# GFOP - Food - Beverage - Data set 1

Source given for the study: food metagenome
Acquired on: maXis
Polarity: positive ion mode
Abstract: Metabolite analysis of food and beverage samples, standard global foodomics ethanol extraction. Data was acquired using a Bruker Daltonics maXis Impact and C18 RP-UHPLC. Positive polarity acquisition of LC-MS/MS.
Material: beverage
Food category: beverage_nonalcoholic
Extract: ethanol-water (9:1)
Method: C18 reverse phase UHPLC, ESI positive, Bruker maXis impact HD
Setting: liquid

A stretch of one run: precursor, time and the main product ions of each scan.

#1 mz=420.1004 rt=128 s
<peaks>
1. [89.041,49]
2. [107.047,54]
3. [131.048,96]
4. [135.045,172]
5. [145.028,107]
6. [163.039,1000]
7. [164.042,85]
8. [213.001,46]
9. [231.017,55]
10. [249.028,60]
11. [255.015,88]
12. [273.029,219]
13. [341.054,81]
14. [369.050,52]
15. [393.052,46]
16. [405.070,64]
17. [411.059,67]
18. [412.062,61]
</peaks>

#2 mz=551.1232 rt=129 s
<peaks>
1. [135.043,50]
2. [138.065,23]
3. [145.028,62]
4. [161.060,28]
5. [163.039,1000]
6. [164.044,121]
7. [193.086,40]
8. [195.087,458]
9. [196.090,45]
10. [231.015,47]
11. [249.028,42]
12. [255.017,25]
13. [273.023,29]
14. [335.056,27]
15. [374.080,49]
16. [377.082,47]
17. [387.057,28]
18. [393.047,36]
19. [405.074,37]
20. [411.060,104]
21. [412.062,39]
22. [429.071,175]
23. [430.069,32]
24. [447.084,23]
</peaks>

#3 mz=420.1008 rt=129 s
<peaks>
1. [135.044,102]
2. [136.044,40]
3. [145.029,128]
4. [163.039,1000]
5. [164.041,74]
6. [201.129,46]
7. [231.017,47]
8. [249.026,43]
9. [255.020,47]
10. [273.028,82]
11. [393.049,54]
12. [411.057,53]
</peaks>

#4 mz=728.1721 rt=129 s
<peaks>
1. [163.039,309]
2. [164.041,40]
3. [215.052,23]
4. [355.103,57]
5. [359.072,21]
6. [374.077,41]
7. [375.125,26]
8. [377.084,1000]
9. [378.088,130]
</peaks>

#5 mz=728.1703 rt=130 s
<peaks>
1. [163.039,312]
2. [164.041,31]
3. [355.102,53]
4. [374.075,20]
5. [375.126,23]
6. [377.085,1000]
7. [378.087,116]
</peaks>

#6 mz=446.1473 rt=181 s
<peaks>
1. [86.097,33]
2. [103.056,71]
3. [129.103,26]
4. [131.049,1000]
5. [132.053,99]
6. [133.063,37]
7. [136.076,116]
8. [140.050,26]
9. [146.027,98]
10. [161.059,187]
11. [163.039,50]
12. [163.075,204]
13. [164.082,30]
14. [173.129,34]
15. [181.051,262]
16. [185.096,29]
17. [187.145,31]
18. [188.034,32]
19. [193.085,71]
20. [201.125,48]
21. [229.118,40]
22. [248.060,61]
23. [266.070,81]
</peaks>

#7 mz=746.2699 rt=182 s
<peaks>
1. [133.065,55]
2. [161.059,555]
3. [162.063,64]
4. [193.086,1000]
5. [194.090,124]
6. [455.152,34]
</peaks>

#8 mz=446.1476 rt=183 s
<peaks>
1. [100.020,34]
2. [103.051,47]
3. [104.057,51]
4. [120.082,34]
5. [131.049,1000]
6. [132.055,60]
7. [133.059,38]
8. [136.074,83]
9. [145.048,39]
10. [146.026,98]
11. [147.039,48]
12. [147.076,41]
13. [158.095,34]
14. [161.064,63]
15. [163.036,55]
16. [163.075,287]
17. [181.050,62]
18. [183.113,77]
19. [185.163,51]
20. [188.041,62]
21. [193.090,42]
22. [200.141,58]
23. [201.122,87]
24. [202.106,125]
25. [229.118,51]
26. [246.135,48]
27. [248.060,96]
28. [266.071,36]
</peaks>

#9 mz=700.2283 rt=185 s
<peaks>
1. [133.063,60]
2. [161.059,634]
3. [162.063,77]
4. [193.086,1000]
5. [194.088,125]
</peaks>

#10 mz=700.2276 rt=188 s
<peaks>
1. [133.065,86]
2. [161.059,751]
3. [162.063,84]
4. [163.071,23]
5. [191.070,43]
6. [193.086,1000]
7. [194.088,135]
8. [207.064,31]
9. [225.079,21]
10. [314.104,54]
11. [331.137,210]
12. [332.140,31]
13. [409.110,39]
</peaks>

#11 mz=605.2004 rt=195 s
<peaks>
1. [105.070,37]
2. [122.026,84]
3. [130.050,37]
4. [133.064,137]
5. [143.061,24]
6. [161.059,1000]
7. [162.064,125]
8. [193.085,895]
9. [194.088,90]
10. [234.044,36]
11. [251.069,465]
12. [252.072,42]
13. [443.149,85]
</peaks>

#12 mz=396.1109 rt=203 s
<peaks>
1. [86.097,135]
2. [103.054,71]
3. [120.081,170]
4. [129.098,59]
5. [131.048,1000]
6. [132.050,107]
7. [133.062,57]
8. [136.074,72]
9. [147.043,52]
10. [163.018,62]
11. [163.074,612]
12. [169.131,52]
13. [170.059,72]
14. [172.112,49]
15. [173.129,83]
16. [189.037,63]
17. [221.062,169]
18. [396.110,79]
</peaks>
